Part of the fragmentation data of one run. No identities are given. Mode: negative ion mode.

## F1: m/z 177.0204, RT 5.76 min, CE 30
Big peaks, above 30% of base peak: 101.0037; 78.9575; 158.9246. Mid-size peaks, 10-30%: 175.0042; 146.0260; 100.0078; 113.0008; 92.9938; 141.8673. Small peaks, below 10%: 131.0137; 125.0906; 115.0190; 141.9988; 133.0105.

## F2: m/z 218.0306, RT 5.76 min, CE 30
Big peaks, above 30% of base peak: 218.0311. Small peaks, below 10%: 87.0048; 112.9837; 86.0093; 200.0221; 130.0167; 101.0036; 173.0248; 83.0488; 93.9072.

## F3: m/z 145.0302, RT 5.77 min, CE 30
Big peaks, above 30% of base peak: 145.0300; 87.0244. Mid-size peaks, 10-30%: 141.5649; 56.5708; 117.7617; 59.7665; 123.5393.

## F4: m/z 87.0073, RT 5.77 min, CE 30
Big peaks, above 30% of base peak: 87.0075; 72.0962; 71.3615.

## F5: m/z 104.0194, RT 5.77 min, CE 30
Big peaks, above 30% of base peak: 71.1168; 72.9916; 62.5253; 72.0834; 62.8071; 57.1827.

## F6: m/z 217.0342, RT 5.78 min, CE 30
Big peaks, above 30% of base peak: 217.0329. Small peaks, below 10%: 86.0093; 130.0153; 189.0191; 87.0067; 199.0623; 131.0123; 197.0032; 96.9584; 152.9977; 200.0194.

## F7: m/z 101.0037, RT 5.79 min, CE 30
Big peaks, above 30% of base peak: 101.0036; 69.7136. Mid-size peaks, 10-30%: 57.5362; 77.6639.

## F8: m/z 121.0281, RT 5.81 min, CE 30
Big peaks, above 30% of base peak: 121.0280. Small peaks, below 10%: 71.6834; 106.6955; 69.9754.

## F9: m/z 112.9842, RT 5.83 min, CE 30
Big peaks, above 30% of base peak: 68.9943. Small peaks, below 10%: 70.2919; 112.9837.

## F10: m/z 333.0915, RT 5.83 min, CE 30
Big peaks, above 30% of base peak: 245.1102; 174.0378; 211.1243; 74.0052. Mid-size peaks, 10-30%: 243.0955; 156.0678; 52.0415; 289.0334; 100.0438.

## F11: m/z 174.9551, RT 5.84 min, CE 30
Big peaks, above 30% of base peak: 146.9594. Mid-size peaks, 10-30%: 101.0036. Small peaks, below 10%: 118.9647; 100.0068; 146.0259; 154.9915; 145.0301; 160.9758; 131.0152.

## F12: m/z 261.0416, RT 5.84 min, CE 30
Big peaks, above 30% of base peak: 130.0166; 131.0123. Mid-size peaks, 10-30%: 129.0198; 218.0310; 217.0357. Small peaks, below 10%: 244.0290; 261.0426; 243.0295; 219.0269.

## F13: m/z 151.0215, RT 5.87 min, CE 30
Big peaks, above 30% of base peak: 105.0156. Mid-size peaks, 10-30%: 130.9910; 72.9426; 104.0196; 63.9863.

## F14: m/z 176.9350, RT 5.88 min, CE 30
Big peaks, above 30% of base peak: 101.0035; 78.9574. Mid-size peaks, 10-30%: 176.9347; 158.9245; 175.0042; 146.0259; 100.0078; 92.9945; 141.8673. Small peaks, below 10%: 113.0008; 131.0152; 115.0190; 174.0069; 100.8968.

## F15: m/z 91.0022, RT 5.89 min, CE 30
Big peaks, above 30% of base peak: 72.5131; 72.9390; 63.8370; 74.3525; 58.0136.

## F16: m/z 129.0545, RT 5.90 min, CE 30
Big peaks, above 30% of base peak: 71.3775; 78.9321; 129.0546; 54.8121; 84.9679; 110.5419; 118.7423; 58.6597; 53.2833; 75.4754.

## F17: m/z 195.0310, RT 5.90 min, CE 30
Big peaks, above 30% of base peak: 160.8404; 130.9911. Mid-size peaks, 10-30%: 89.0033; 190.9991; 193.0154; 61.0087; 195.0302; 116.9994. Small peaks, below 10%: 72.9432; 174.9996; 80.8839; 118.1469.

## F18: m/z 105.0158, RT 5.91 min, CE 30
Big peaks, above 30% of base peak: 72.0671; 55.1439; 57.9528; 54.3927; 55.6432.

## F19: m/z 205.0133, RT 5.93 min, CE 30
Big peaks, above 30% of base peak: 159.0084; 158.0109. Mid-size peaks, 10-30%: 131.0123; 130.0152. Small peaks, below 10%: 120.9890; 174.0243; 161.0243; 175.0193; 164.9957; 157.8621; 101.0036; 205.0104; 75.0074; 140.9962.

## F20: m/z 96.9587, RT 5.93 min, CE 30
Big peaks, above 30% of base peak: 96.9584; 78.9574. Small peaks, below 10%: 79.9557.

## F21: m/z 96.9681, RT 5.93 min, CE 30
Big peaks, above 30% of base peak: 78.9574. Small peaks, below 10%: 79.9558.

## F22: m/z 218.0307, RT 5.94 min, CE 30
Big peaks, above 30% of base peak: 218.0311. Small peaks, below 10%: 87.0049; 112.9837; 86.0085; 200.0221; 68.9943; 173.0270; 135.0057; 131.0123; 201.0159; 75.0068; 155.0098.

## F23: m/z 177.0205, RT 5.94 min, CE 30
Big peaks, above 30% of base peak: 101.0035; 78.9574; 158.9244. Mid-size peaks, 10-30%: 175.0037; 146.0255; 113.0008; 141.8673; 92.9947; 100.0078. Small peaks, below 10%: 147.9630; 131.0137; 115.0202; 72.9408; 162.9780.

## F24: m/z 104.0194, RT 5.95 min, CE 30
Big peaks, above 30% of base peak: 57.0329; 81.6713; 82.5194; 77.3029; 97.7437.

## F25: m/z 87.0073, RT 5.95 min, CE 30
Big peaks, above 30% of base peak: 87.0075. Mid-size peaks, 10-30%: 69.5130; 64.5365.

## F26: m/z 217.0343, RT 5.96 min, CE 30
Big peaks, above 30% of base peak: 217.0329. Small peaks, below 10%: 87.0052; 86.0085; 131.0123; 73.0277; 130.0167; 189.0191; 115.0190; 101.0036; 68.9943.

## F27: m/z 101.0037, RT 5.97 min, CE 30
Big peaks, above 30% of base peak: 101.0037. Mid-size peaks, 10-30%: 72.1793; 96.3563.

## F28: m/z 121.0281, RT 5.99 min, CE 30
Big peaks, above 30% of base peak: 121.0280. Mid-size peaks, 10-30%: 71.6828. Small peaks, below 10%: 114.6945; 81.7582.

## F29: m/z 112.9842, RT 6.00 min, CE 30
Big peaks, above 30% of base peak: 68.9942. Small peaks, below 10%: 112.9832; 69.9976.

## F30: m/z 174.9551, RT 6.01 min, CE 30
Big peaks, above 30% of base peak: 146.9593. Mid-size peaks, 10-30%: 101.0036; 118.9647. Small peaks, below 10%: 100.0076; 146.0259; 160.9758; 131.0137; 154.9933; 145.0103.

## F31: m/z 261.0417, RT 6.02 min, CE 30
Big peaks, above 30% of base peak: 130.0153; 131.0123. Mid-size peaks, 10-30%: 218.0311; 129.0197; 217.0328. Small peaks, below 10%: 243.0318; 244.0266; 261.0396; 219.0269; 216.0386.

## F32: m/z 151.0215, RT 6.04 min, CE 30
Big peaks, above 30% of base peak: 105.0158; 131.0123. Mid-size peaks, 10-30%: 107.0486; 119.8534.

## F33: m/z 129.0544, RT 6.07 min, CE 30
Big peaks, above 30% of base peak: 88.2563; 72.5184; 64.4799; 83.1120.

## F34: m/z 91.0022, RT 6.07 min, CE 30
Big peaks, above 30% of base peak: 72.9443; 63.9936; 50.1915; 68.3675; 70.9074.

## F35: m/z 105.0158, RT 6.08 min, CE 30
Big peaks, above 30% of base peak: 71.3787; 54.0945; 74.1074; 69.7705.

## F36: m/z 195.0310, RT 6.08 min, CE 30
Big peaks, above 30% of base peak: 160.8403; 130.9911. Mid-size peaks, 10-30%: 89.0033; 193.0154; 195.0302; 190.9991; 61.0087. Small peaks, below 10%: 116.9982; 96.9683; 88.0075; 96.0993.

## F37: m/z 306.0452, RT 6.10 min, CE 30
Big peaks, above 30% of base peak: 175.0192; 174.0242; 288.0338; 289.0334. Mid-size peaks, 10-30%: 262.0387; 130.0167; 287.0396; 131.0123; 143.0462; 218.0311; 244.0293; 276.0768.

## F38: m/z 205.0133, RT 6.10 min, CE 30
Big peaks, above 30% of base peak: 159.0083; 158.0107. Mid-size peaks, 10-30%: 131.0122; 130.0167. Small peaks, below 10%: 175.0193; 205.0132; 161.0243; 164.9957; 176.9703; 157.8621; 75.0074; 174.0243; 160.0269.

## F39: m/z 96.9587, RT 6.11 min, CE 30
Big peaks, above 30% of base peak: 96.9584; 78.9574. Small peaks, below 10%: 79.9556; 72.3097.

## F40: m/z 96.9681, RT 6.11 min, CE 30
Big peaks, above 30% of base peak: 78.9574. Small peaks, below 10%: 79.9556.

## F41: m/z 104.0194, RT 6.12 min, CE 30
Big peaks, above 30% of base peak: 72.0915; 85.9563; 55.1660.

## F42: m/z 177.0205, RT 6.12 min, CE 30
Big peaks, above 30% of base peak: 101.0034; 78.9573. Mid-size peaks, 10-30%: 158.9247; 175.0039; 100.0076; 113.0009; 92.9945; 146.0259; 141.8673; 134.0600. Small peaks, below 10%: 131.0152; 115.0190; 147.9630; 162.9070.

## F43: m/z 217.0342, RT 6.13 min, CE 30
Big peaks, above 30% of base peak: 217.0328. Small peaks, below 10%: 86.0085; 87.0052; 153.0157; 199.0224; 58.0178; 95.0491.

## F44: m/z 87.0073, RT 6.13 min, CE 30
Big peaks, above 30% of base peak: 87.0075; 72.9414; 71.0623; 54.0537.

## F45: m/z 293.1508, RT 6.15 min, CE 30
Big peaks, above 30% of base peak: 293.1504; 130.0858. Mid-size peaks, 10-30%: 187.1088; 141.1026; 107.0485. Small peaks, below 10%: 232.1347; 131.0123; 249.1601; 219.0269; 106.0410; 134.0600; 245.0267; 276.8660; 289.2199.

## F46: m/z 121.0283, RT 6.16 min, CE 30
Big peaks, above 30% of base peak: 121.0281. Small peaks, below 10%: 114.8542; 91.0960; 53.0777.

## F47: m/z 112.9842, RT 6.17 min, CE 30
Big peaks, above 30% of base peak: 68.9943. Small peaks, below 10%: 112.9837.

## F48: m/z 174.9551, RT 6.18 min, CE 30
Big peaks, above 30% of base peak: 146.9608. Mid-size peaks, 10-30%: 101.0035; 118.9647. Small peaks, below 10%: 174.9559; 100.0075; 160.9758; 146.0259; 131.0152.

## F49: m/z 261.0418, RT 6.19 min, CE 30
Big peaks, above 30% of base peak: 130.0153; 131.0123. Mid-size peaks, 10-30%: 129.0199; 218.0309; 217.0332. Small peaks, below 10%: 243.0302; 261.0400; 244.0267; 219.0269.

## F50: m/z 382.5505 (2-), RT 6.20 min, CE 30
Big peaks, above 30% of base peak: 78.9573; 134.0465. Mid-size peaks, 10-30%: 339.0784; 357.0882; 96.9683; 419.0463. Small peaks, below 10%: 272.9579; 346.0541; 211.0022; 686.1304; 358.0888; 408.0163; 158.9248; 681.0784.

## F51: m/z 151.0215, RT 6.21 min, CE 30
Big peaks, above 30% of base peak: 105.0159. Mid-size peaks, 10-30%: 131.0109; 77.9940; 104.0196.

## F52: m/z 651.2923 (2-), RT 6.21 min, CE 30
Big peaks, above 30% of base peak: 128.0343; 226.1183. Mid-size peaks, 10-30%: 96.0073; 528.3199; 355.1626; 297.1547; 146.0441; 337.1486; 572.3470; 510.3063; 453.1602; 209.0936. Small peaks, below 10%: 127.0494; 208.1077.

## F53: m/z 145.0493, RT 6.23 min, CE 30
Big peaks, above 30% of base peak: 101.0595; 70.9703.

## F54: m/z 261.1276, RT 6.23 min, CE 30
Big peaks, above 30% of base peak: 130.0154; 261.1277; 131.0123. Mid-size peaks, 10-30%: 218.0310; 129.0200; 217.0328. Small peaks, below 10%: 243.0311; 244.0286; 219.0269; 213.1258; 216.0386.

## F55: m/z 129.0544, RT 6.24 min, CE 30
Big peaks, above 30% of base peak: 72.1816; 129.0546; 99.3067; 87.2551; 63.7838; 61.2813; 70.9527; 82.2081; 54.4872; 52.3308.

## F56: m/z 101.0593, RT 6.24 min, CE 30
Big peaks, above 30% of base peak: 72.5178; 72.8263; 96.4003; 68.8380.

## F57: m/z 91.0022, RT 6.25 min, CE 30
Big peaks, above 30% of base peak: 72.9408; 58.5818; 77.5880; 57.3191; 70.0465; 58.4506.

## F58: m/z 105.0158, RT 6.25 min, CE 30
Big peaks, above 30% of base peak: 71.3775; 105.0179; 72.9916; 101.0075.

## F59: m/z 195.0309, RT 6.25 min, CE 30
Big peaks, above 30% of base peak: 160.8404; 130.9909. Mid-size peaks, 10-30%: 89.0032; 61.0087; 116.9994. Small peaks, below 10%: 195.0302; 190.9991; 193.0154; 71.8858; 154.9915; 176.9793.

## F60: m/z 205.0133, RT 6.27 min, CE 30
Big peaks, above 30% of base peak: 159.0083; 158.0106. Mid-size peaks, 10-30%: 131.0122; 130.0167. Small peaks, below 10%: 175.0193; 164.9957; 161.0243; 176.9703; 205.0132; 120.9902; 75.0074; 174.0243; 101.0036; 149.0237.

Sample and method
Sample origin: Homo sapiens
Acquired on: Agilent 6545 QTOF
Preparation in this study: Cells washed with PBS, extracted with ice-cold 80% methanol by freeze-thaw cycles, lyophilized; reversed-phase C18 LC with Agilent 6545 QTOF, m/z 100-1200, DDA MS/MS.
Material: breast cancer cells
Genotype: KDM2B knockdown (shKDM2B)
Extract: 80% methanol
Strain: MDA-MB-231
This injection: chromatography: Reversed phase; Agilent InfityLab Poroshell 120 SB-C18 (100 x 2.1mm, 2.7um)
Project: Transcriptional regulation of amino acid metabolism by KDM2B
